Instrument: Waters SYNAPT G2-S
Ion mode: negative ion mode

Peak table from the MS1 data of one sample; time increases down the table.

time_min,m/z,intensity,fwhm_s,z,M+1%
8.81,492.326,1.8e2,102,-,-
8.81,367.205,1.7e2,46,-,-
8.81,117.931,1.6e2,23,-,-
8.86,187.141,2.0e2,35,-,-
8.86,253.082,2.0e2,64,-,-
8.86,215.170,1.9e2,47,-,-
8.86,730.386,1.9e2,38,-,-
8.86,265.111,1.6e2,26,-,-
8.86,433.173,1.5e2,32,-,-
8.86,283.152,1.5e2,32,-,-
8.86,355.240,1.4e2,12,-,-
8.91,348.944,2.1e2,44,-,-
8.91,367.147,1.6e2,26,-,-
8.96,395.235,2.9e2,216,-,-
8.96,653.457,2.9e2,286,-,-
8.96,178.956,2.7e2,293,-,-
8.96,1031.489,2.4e2,40,-,-
8.96,338.201,2.0e2,58,-,-
8.96,323.158,1.9e2,32,-,-
8.96,280.965,1.7e2,34,-,-
8.96,363.103,1.3e2,26,-,-
9.01,274.981,2.4e2,215,-,-
9.01,199.103,2.3e2,81,-,-
9.01,309.204,2.2e2,58,-,-
9.01,1017.572,1.9e2,61,-,-
9.01,489.278,1.8e2,29,-,-
9.01,510.285,1.7e2,12,-,-
9.06,277.144,3.6e2,64,-,-
9.06,267.144,3.2e2,156,-,-
9.06,145.060,2.1e2,32,-,-
9.06,156.990,2.1e2,52,-,-
9.06,351.175,2.0e2,87,-,-
9.06,432.180,1.9e2,29,-,-
9.06,263.131,1.6e2,20,-,-
9.06,725.464,1.6e2,67,-,-
9.11,153.982,2.6e2,55,-,-
9.11,377.151,2.5e2,156,-,-
9.11,243.164,2.1e2,64,-,-
9.11,337.232,2.1e2,98,-,-
9.11,299.147,2.0e2,18,-,-
9.11,349.192,1.8e2,23,-,-
9.11,267.124,1.7e2,37,-,-
9.11,557.303,1.5e2,32,-,-
9.16,425.241,2.7e2,232,-,-
9.16,1065.569,2.0e2,34,-,-
9.16,411.205,1.9e2,23,-,-
9.16,185.125,1.6e2,38,-,-
9.24,293.138,2.5e2,241,-,-
9.24,214.056,2.2e2,49,-,-
9.24,383.341,2.1e2,75,-,-
9.24,443.285,2.1e2,72,-,-
9.24,379.164,2.1e2,52,-,-
9.24,167.115,2.0e2,55,-,-
9.24,474.266,1.9e2,73,-,-
9.24,239.096,1.9e2,52,-,-
9.29,770.515,3.4e2,20,-,-
9.29,367.349,2.5e2,113,-,-
9.29,231.935,2.4e2,148,-,-
9.29,207.109,2.3e2,20,-,-
9.29,201.119,2.2e2,49,-,-
9.29,275.166,2.0e2,29,-,-
9.29,599.342,1.8e2,20,-,-
9.29,380.262,1.6e2,46,-,-
9.34,277.180,2.8e2,21,-,-
9.34,653.458,2.7e2,23,-,-
9.34,217.116,2.6e2,136,-,-
9.34,295.176,2.4e2,41,-,-
9.34,238.075,2.4e2,58,-,-
9.34,263.166,2.3e2,26,-,-
9.34,287.185,2.2e2,23,-,-
9.34,215.133,2.0e2,49,-,-
9.34,209.160,1.9e2,29,-,-
9.39,100.938,3.2e2,93,-,-
9.39,369.164,2.8e2,192,-,-
9.39,391.239,2.5e2,93,-,-
9.39,497.309,2.5e2,52,-,-
9.39,129.987,2.4e2,107,-,-
9.39,208.992,2.3e2,44,-,-
9.39,387.275,2.2e2,151,-,-
9.39,337.172,2.2e2,15,-,-
9.39,365.226,2.1e2,93,-,-
9.39,210.046,2.0e2,58,-,-
9.39,485.325,2.0e2,133,-,-
9.39,242.088,2.0e2,18,-,-
9.39,225.154,1.9e2,61,-,-
9.39,612.354,1.9e2,73,-,-
9.39,258.051,1.9e2,23,-,-
9.39,269.139,1.9e2,165,-,-
9.39,261.039,1.9e2,29,-,-
9.39,410.158,1.8e2,32,-,-
9.39,379.204,1.8e2,18,-,-
9.39,383.141,1.8e2,35,-,-
9.39,384.924,1.7e2,20,-,-
9.39,278.139,1.6e2,41,-,-
9.44,342.192,3.1e2,253,-,-
9.44,237.115,3.0e2,93,-,-
9.44,267.146,3.0e2,142,-,-
9.44,383.344,2.9e2,47,-,-
9.44,156.904,2.9e2,32,-,-
9.44,313.198,2.8e2,439,-,-
9.44,477.303,2.7e2,99,-,-
9.44,295.153,2.7e2,29,-,-
9.44,467.389,2.5e2,78,-,-
9.44,659.360,2.3e2,122,-,-
9.44,306.915,2.1e2,26,-,-
9.44,758.557,2.0e2,12,-,-
9.44,220.152,2.0e2,49,-,-
9.44,616.315,2.0e2,29,-,-
9.44,308.151,1.9e2,21,-,-
9.44,349.236,1.9e2,15,-,-
9.44,614.357,1.8e2,29,-,-
9.44,299.184,1.8e2,49,-,-
9.44,97.943,1.6e2,52,-,-
9.44,378.907,1.5e2,26,-,-
9.44,367.275,1.4e2,38,-,-
9.49,354.140,3.1e2,101,-,-
9.49,467.262,2.9e2,101,-,-
9.49,313.101,2.7e2,273,-,-
9.49,160.901,2.2e2,226,-,-
9.49,351.217,2.2e2,26,-,-
9.49,333.203,2.0e2,37,-,-
9.49,229.148,1.9e2,52,-,-
9.49,730.391,1.9e2,18,-,-
9.49,503.295,1.9e2,108,-,-
9.49,772.432,1.7e2,49,-,-
9.49,102.943,1.7e2,20,-,-
9.49,257.213,1.7e2,15,-,-
9.54,341.103,3.6e2,324,-,-
9.54,571.464,3.5e2,40,-,-
9.54,425.348,2.3e2,105,-,-
9.54,323.215,1.9e2,23,-,-
9.54,213.118,1.4e2,26,-,-
9.59,151.049,2.9e2,26,-,-
9.59,196.068,2.5e2,142,-,-
9.59,463.290,2.4e2,206,-,-
9.59,357.151,2.4e2,47,-,-
9.59,468.198,1.8e2,18,-,-
9.64,519.345,2.8e2,165,-,-
9.64,157.940,2.2e2,273,-,-
9.64,144.992,2.0e2,78,-,-
9.64,691.492,2.0e2,20,-,-
9.64,399.171,1.7e2,26,-,-
9.64,223.103,1.4e2,40,-,-
9.64,287.147,1.4e2,29,-,-
9.64,251.018,1.3e2,32,-,-
9.64,489.285,1.3e2,29,-,-
9.72,357.156,3.6e2,105,-,-
9.72,455.122,2.1e2,35,-,-
9.72,102.968,2.0e2,26,-,-
9.72,598.474,1.9e2,23,-,-
9.72,239.066,1.8e2,35,-,-
9.72,255.126,1.7e2,43,-,-
9.77,291.162,2.6e2,32,-,-
9.77,818.533,2.5e2,18,-,-
9.77,441.185,2.3e2,64,-,-
9.77,354.210,1.9e2,41,-,-
9.77,257.178,1.6e2,47,-,-
9.77,200.865,1.4e2,17,-,-
9.82,253.086,2.2e2,49,-,-
9.82,290.141,2.2e2,197,-,-
9.82,249.118,2.2e2,222,-,-
9.82,251.132,2.1e2,49,-,-
9.82,179.045,1.8e2,49,-,-
9.82,499.342,1.6e2,21,-,-
9.87,950.602,3.3e2,23,-,-
9.87,963.570,2.8e2,238,1,48
9.87,292.985,2.5e2,55,-,-
9.87,260.110,2.3e2,206,-,-
9.87,152.988,2.1e2,55,-,-
9.87,835.422,2.1e2,40,-,-
9.87,171.074,2.1e2,99,-,-
9.87,243.183,2.0e2,35,-,-
9.87,293.211,1.8e2,38,-,-
9.87,295.950,1.7e2,40,-,-
9.87,285.243,1.4e2,20,-,-
9.92,331.116,2.6e2,116,-,-
9.92,261.042,2.1e2,23,-,-
9.92,281.140,2.1e2,58,-,-
9.92,639.446,1.8e2,34,-,-
9.92,395.305,1.6e2,32,-,-
9.97,1031.488,3.2e2,215,-,-
9.97,295.173,3.0e2,49,-,-
9.97,856.546,2.9e2,15,-,-
9.97,165.032,2.6e2,21,-,-
9.97,168.038,2.5e2,156,-,-
9.97,379.169,2.2e2,64,-,-
9.97,295.185,1.8e2,23,-,-
9.97,413.184,1.8e2,21,-,-
9.97,840.425,1.8e2,32,-,-
9.97,278.146,1.6e2,37,-,-
9.97,301.163,1.4e2,21,-,-
10.02,185.017,2.6e2,43,-,-
10.02,156.904,2.1e2,131,-,-
10.02,397.148,2.0e2,101,-,-
10.02,224.061,2.0e2,38,-,-
10.02,250.149,1.9e2,26,-,-
10.02,118.977,1.7e2,35,-,-
10.02,291.080,1.6e2,46,-,-
10.02,323.153,1.4e2,29,-,-
10.07,218.987,3.2e2,347,-,-
10.07,1017.571,2.5e2,229,1,55
10.07,365.228,2.4e2,53,-,-
10.07,154.024,2.0e2,26,-,-
10.07,599.346,1.8e2,26,-,-
10.07,451.197,1.7e2,44,-,-
10.12,716.428,3.0e2,93,-,-
10.12,143.998,2.4e2,165,-,-
10.12,1065.572,2.3e2,26,-,-
10.12,401.111,2.1e2,29,-,-
10.12,223.140,1.9e2,35,-,-
10.12,223.012,1.6e2,20,-,-
10.12,469.137,1.5e2,29,-,-
10.20,251.060,2.5e2,23,-,-
10.20,313.171,2.4e2,81,-,-
10.20,492.335,2.4e2,87,-,-
10.20,185.089,2.3e2,350,-,-
10.20,529.400,2.2e2,58,-,-
10.20,395.161,2.1e2,23,-,-
10.20,239.096,2.0e2,73,-,-
10.20,398.220,1.8e2,40,-,-
10.25,212.985,2.0e2,49,-,-
10.25,185.126,1.7e2,41,-,-
10.25,213.119,1.6e2,29,-,-
10.25,579.208,1.6e2,46,-,-
10.25,323.145,1.5e2,26,-,-
10.30,131.023,3.2e2,229,-,-
10.30,215.134,2.8e2,43,-,-
10.30,162.902,2.7e2,58,-,-
10.30,181.060,2.4e2,87,-,-
10.30,209.088,2.4e2,283,-,-
10.30,322.209,2.4e2,61,-,-
10.30,517.363,2.0e2,43,-,-
10.30,1032.494,1.7e2,58,-,-
10.30,439.255,1.6e2,37,-,-
10.30,354.195,1.6e2,34,-,-
10.30,951.601,1.6e2,35,-,-
10.30,341.264,1.3e2,29,-,-
10.35,155.961,2.3e2,131,-,-
10.35,209.101,1.8e2,26,-,-
10.35,571.315,1.8e2,24,-,-
10.35,432.178,1.6e2,49,-,-
10.35,429.138,1.6e2,64,-,-
10.40,251.168,2.4e2,119,-,-
10.40,193.095,2.2e2,163,-,-
10.40,323.159,2.2e2,189,-,-
10.40,237.082,1.9e2,72,-,-
10.40,270.990,1.6e2,18,-,-
10.45,397.320,2.5e2,122,-,-
10.45,313.198,2.5e2,156,-,-
10.45,485.256,2.2e2,142,-,-
10.45,267.197,2.1e2,215,-,-
10.45,497.311,2.1e2,26,-,-
10.45,117.939,1.8e2,50,-,-
10.45,263.168,1.8e2,20,-,-
10.45,527.295,1.6e2,23,-,-
10.45,440.170,1.6e2,21,-,-
10.50,256.238,2.4e2,105,-,-
10.50,315.191,2.2e2,18,-,-
10.50,499.338,2.1e2,26,-,-
10.50,287.186,2.0e2,44,-,-
10.50,337.231,2.0e2,32,-,-
10.50,792.440,2.0e2,15,-,-
10.50,251.132,1.8e2,47,-,-
10.56,187.048,3.3e2,434,-,-
10.56,240.030,2.1e2,93,-,-
10.56,238.934,2.0e2,38,-,-
10.56,255.162,1.7e2,29,-,-
10.56,210.082,1.6e2,41,-,-
10.56,215.170,1.5e2,49,-,-
10.61,315.177,3.4e2,154,-,-
10.61,437.179,1.9e2,29,-,-
10.61,146.995,1.8e2,55,-,-
10.61,401.112,1.7e2,29,-,-
10.61,167.114,1.7e2,20,-,-
10.61,485.323,1.7e2,17,-,-
10.61,433.175,1.7e2,34,-,-
10.61,319.224,1.5e2,29,-,-
10.68,181.000,2.7e2,29,-,-
10.68,190.020,2.1e2,23,-,-
10.68,489.279,1.9e2,23,-,-
10.68,510.287,1.4e2,23,-,-
10.68,135.055,1.3e2,20,-,-
10.73,354.140,3.0e2,159,-,-
10.73,258.053,2.6e2,52,-,-
10.73,669.415,2.6e2,105,-,-
10.73,473.288,2.5e2,183,-,-
10.73,668.475,2.4e2,131,-,-
10.73,237.114,2.4e2,20,-,-
10.73,211.139,2.3e2,136,-,-
10.73,239.071,2.1e2,58,-,-
10.73,311.219,1.9e2,26,-,-
10.73,222.045,1.8e2,82,-,-
10.73,251.019,1.7e2,38,-,-
10.79,481.404,3.2e2,104,-,-
10.79,323.119,1.9e2,38,-,-
10.79,380.260,1.9e2,32,-,-
10.79,212.984,1.9e2,40,-,-
10.79,295.132,1.8e2,32,-,-
10.79,481.278,1.7e2,84,-,-
10.79,183.073,1.6e2,32,-,-
10.79,299.146,1.4e2,49,-,-
10.84,776.504,3.6e2,12,-,-
10.84,245.087,3.0e2,198,-,-
10.84,161.022,2.7e2,468,-,-
10.84,153.982,2.4e2,125,-,-
10.84,391.240,2.3e2,18,-,-
10.84,162.028,2.1e2,32,-,-
10.84,348.946,2.0e2,35,-,-
10.84,293.137,2.0e2,29,-,-
10.84,354.210,1.9e2,47,-,-
10.84,503.296,1.8e2,72,-,-
10.84,214.056,1.8e2,21,-,-
10.84,322.207,1.7e2,29,-,-
10.89,1065.565,2.4e2,47,-,-
10.89,277.181,2.2e2,82,-,-
10.89,323.218,2.0e2,58,-,-
10.89,691.490,1.9e2,41,-,-
10.89,299.183,1.8e2,43,-,-
10.89,209.053,1.8e2,69,-,-
10.89,251.095,1.7e2,52,-,-
10.89,196.991,1.6e2,18,-,-
10.89,399.262,1.4e2,32,-,-
10.94,282.251,3.1e2,180,-,-
10.94,162.902,2.5e2,41,-,-
10.94,201.119,2.4e2,102,-,-
10.94,181.016,2.1e2,26,-,-
10.94,351.139,1.9e2,26,-,-
10.94,208.031,1.8e2,67,-,-
10.94,269.176,1.7e2,29,-,-
10.99,186.120,2.3e2,382,-,-
10.99,183.109,2.1e2,52,-,-
10.99,817.449,1.7e2,151,-,-
10.99,86.998,1.6e2,23,-,-
11.04,253.146,2.8e2,119,-,-
11.04,505.330,2.5e2,58,-,-
11.04,835.418,2.1e2,96,-,-
11.04,367.205,1.8e2,58,-,-
11.04,227.168,1.7e2,38,-,-
11.04,197.161,1.7e2,58,-,-
11.04,285.133,1.6e2,29,-,-
11.04,157.909,1.5e2,37,-,-
11.09,387.103,3.1e2,43,-,-
11.09,395.306,2.7e2,35,-,-
11.09,350.118,2.0e2,128,-,-
11.09,215.134,1.9e2,32,-,-
11.09,249.037,1.9e2,29,-,-
11.09,161.012,1.5e2,26,-,-
11.17,213.118,2.6e2,76,-,-
11.17,557.302,2.1e2,41,-,-
11.17,479.352,2.1e2,46,-,-
11.17,179.044,2.0e2,66,-,-
11.17,223.137,2.0e2,70,-,-
11.17,441.180,1.9e2,50,-,-
11.17,134.057,1.9e2,23,-,-
11.17,474.265,1.9e2,52,-,-
11.17,485.254,1.8e2,14,-,-
11.17,315.191,1.7e2,20,-,-
11.17,200.970,1.6e2,38,-,-
11.17,1032.492,1.6e2,26,-,-
11.22,613.360,3.2e2,110,-,-
11.22,84.950,2.7e2,248,-,-
11.22,357.150,2.7e2,17,-,-
11.22,942.558,2.5e2,29,-,-
11.22,261.039,2.4e2,113,-,-
11.22,267.124,2.2e2,73,-,-
11.22,228.164,2.0e2,20,-,-
11.22,243.198,1.8e2,29,-,-
11.22,298.242,1.8e2,18,-,-
11.22,492.336,1.6e2,29,-,-
11.22,641.384,1.6e2,29,-,-
11.22,453.376,1.5e2,32,-,-
11.27,641.588,3.3e2,61,-,-
11.27,792.434,3.1e2,142,-,-
11.27,210.046,2.4e2,139,-,-
11.27,397.319,2.0e2,70,-,-
11.27,208.992,2.0e2,121,-,-
11.27,251.061,1.9e2,18,-,-
11.27,585.330,1.7e2,38,-,-
11.27,279.125,1.6e2,35,-,-
11.32,383.134,2.5e2,125,-,-
11.32,294.136,2.5e2,20,-,-
11.32,200.864,2.1e2,38,-,-
11.32,1018.574,1.9e2,55,-,-
11.37,772.526,3.4e2,26,-,-
11.37,351.212,3.1e2,61,-,-
11.37,379.167,2.1e2,79,-,-
11.37,224.061,1.9e2,38,-,-
11.37,348.945,1.8e2,23,-,-
11.37,263.165,1.6e2,38,-,-
11.42,173.126,2.1e2,43,-,-
11.42,399.171,1.8e2,47,-,-
11.42,267.090,1.8e2,38,-,-
11.42,481.275,1.7e2,29,-,-
11.42,559.406,1.4e2,23,-,-
11.47,124.051,3.0e2,75,-,-
11.47,308.147,2.6e2,15,-,-
11.47,176.968,2.4e2,20,-,-
11.47,730.387,2.0e2,78,-,-
11.47,612.355,1.7e2,84,-,-
11.47,455.124,1.6e2,34,-,-
